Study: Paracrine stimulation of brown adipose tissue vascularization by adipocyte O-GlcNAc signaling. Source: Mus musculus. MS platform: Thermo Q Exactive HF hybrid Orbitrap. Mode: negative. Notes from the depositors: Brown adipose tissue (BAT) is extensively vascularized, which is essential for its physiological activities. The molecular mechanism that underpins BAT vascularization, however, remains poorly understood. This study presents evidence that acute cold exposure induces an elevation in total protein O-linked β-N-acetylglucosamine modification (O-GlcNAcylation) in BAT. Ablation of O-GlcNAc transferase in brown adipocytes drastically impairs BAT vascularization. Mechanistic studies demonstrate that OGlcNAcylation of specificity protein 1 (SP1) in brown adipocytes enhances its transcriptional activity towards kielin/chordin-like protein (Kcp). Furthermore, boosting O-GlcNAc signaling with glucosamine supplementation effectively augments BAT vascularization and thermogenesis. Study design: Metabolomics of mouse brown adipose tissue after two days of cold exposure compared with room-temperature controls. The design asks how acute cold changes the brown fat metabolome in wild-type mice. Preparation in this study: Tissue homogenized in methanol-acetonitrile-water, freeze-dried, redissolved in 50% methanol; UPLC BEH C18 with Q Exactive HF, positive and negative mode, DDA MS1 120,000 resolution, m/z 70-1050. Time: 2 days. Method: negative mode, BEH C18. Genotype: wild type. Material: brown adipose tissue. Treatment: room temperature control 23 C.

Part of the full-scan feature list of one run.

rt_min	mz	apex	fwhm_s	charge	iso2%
10.32	104.035	2.2e4	24	-	-
10.32	183.103	1.5e4	170	-	-
10.33	548.296	2.5e5	3	1	-
10.33	760.496	1.2e5	8	1	16
10.33	616.286	6.1e4	3	-	-
10.33	120.079	5.0e4	3	-	-
10.33	159.103	2.2e4	170	-	-
10.33	213.113	1.6e4	22	-	-
10.33	848.549	1.4e4	9	-	-
10.34	684.274	1.9e4	3	-	-
10.36	269.248	3.3e4	5	-	-
10.37	594.378	5.5e4	3	1	-
10.37	347.220	1.9e4	10	-	-
10.38	319.264	2.6e4	5	-	-
10.39	506.325	8.6e4	3	1	-
10.39	898.582	8.1e4	32	1	17
10.39	966.570	3.2e4	12	1	-
10.39	279.224	1.6e4	32	-	-
10.39	433.332	1.3e4	3	-	-
10.40	833.520	4.5e4	7	1	13
10.40	580.495	1.6e4	7	1	-
10.43	375.252	2.1e5	3	1	-
10.43	403.264	2.0e5	3	1	-
10.43	392.242	5.2e4	3	1	-
10.43	443.239	3.6e4	3	-	-
10.43	76.817	2.1e4	4	-	-
10.43	814.502	1.7e4	38	-	-
10.43	511.226	1.6e4	4	-	-
10.43	365.223	1.3e4	3	-	-
10.44	469.266	6.8e4	4	1	-
10.44	465.318	3.3e4	3	-	-
10.44	353.270	1.6e4	4	-	-
10.44	279.226	1.3e4	9	-	-
10.44	655.423	1.3e4	3	-	-
10.44	459.237	1.2e4	3	-	-
10.45	269.248	3.7e4	4	-	-
10.46	774.532	4.9e4	7	1	-
10.46	897.570	2.7e4	15	-	-
10.47	357.280	2.7e5	5	1	-
10.47	659.551	1.9e5	3	1	29
10.47	686.571	7.5e4	3	1	-
10.47	623.574	2.8e4	3	-	-
10.47	165.041	2.6e4	3	-	-
10.50	372.312	6.2e4	4	1	-
10.50	896.566	4.9e4	17	-	-
10.50	362.283	1.5e4	2	-	-
10.50	854.596	1.4e4	11	-	-
10.51	964.555	1.9e4	14	-	-
10.53	883.538	8.2e4	8	1	18
10.53	898.562	1.2e4	5	-	-
10.54	459.327	1.5e5	4	1	-
10.54	505.332	8.6e4	4	1	-
10.54	363.252	5.5e4	3	1	-
10.54	532.301	3.8e4	3	1	-
10.54	380.242	1.8e4	3	-	-
10.54	600.289	1.7e4	3	-	-
10.54	447.332	1.6e4	3	-	-
10.55	167.975	2.3e4	125	-	-
10.55	582.378	2.0e4	3	-	-
10.55	810.509	1.4e4	6	-	-
10.57	489.252	2.0e4	3	-	-
10.58	443.247	2.5e5	4	1	8
10.58	477.343	1.7e4	4	-	-
10.58	479.224	1.4e4	3	-	-
10.59	403.306	1.3e5	4	1	-
10.59	367.244	1.0e5	6	1	38
10.59	736.494	5.6e4	9	1	14
10.59	421.299	2.1e4	13	-	-
10.60	165.979	2.6e5	125	-	-
10.60	393.278	2.2e5	4	-	-
10.60	379.279	1.6e4	12	-	-
10.60	394.263	1.4e4	6	-	-
10.61	305.082	3.2e4	63	-	-
10.61	786.569	2.2e4	13	1	-
10.62	407.295	9.4e4	3	1	-
10.63	897.494	1.6e4	4	-	-
10.64	110.976	2.4e5	56	-	-
10.64	745.504	1.8e5	7	-	-
10.64	467.286	4.1e4	4	1	-
10.64	174.002	3.8e4	17	-	-
10.64	813.493	2.0e4	7	-	-
10.65	856.611	4.5e4	17	1	17
10.65	923.508	2.1e4	3	-	-
10.66	333.280	1.6e5	3	1	-
10.66	383.295	2.1e4	3	-	-
10.67	859.538	8.1e4	8	1	17
10.68	505.332	6.8e4	4	1	-
10.68	808.514	2.5e4	30	1	-
10.69	495.303	3.6e4	4	1	28
10.69	768.559	2.0e4	15	1	-
10.69	407.187	2.0e4	62	-	-
10.69	145.087	1.9e4	152	-	-
10.71	403.306	2.2e5	4	1	-
10.71	698.515	6.1e4	11	-	-
10.71	723.597	5.8e4	3	1	-
10.71	457.334	1.5e4	4	-	-
10.71	455.318	1.3e4	5	-	-
10.72	722.600	1.2e4	3	-	-
10.73	238.932	3.7e4	52	-	-
10.73	117.056	1.7e4	151	-	-
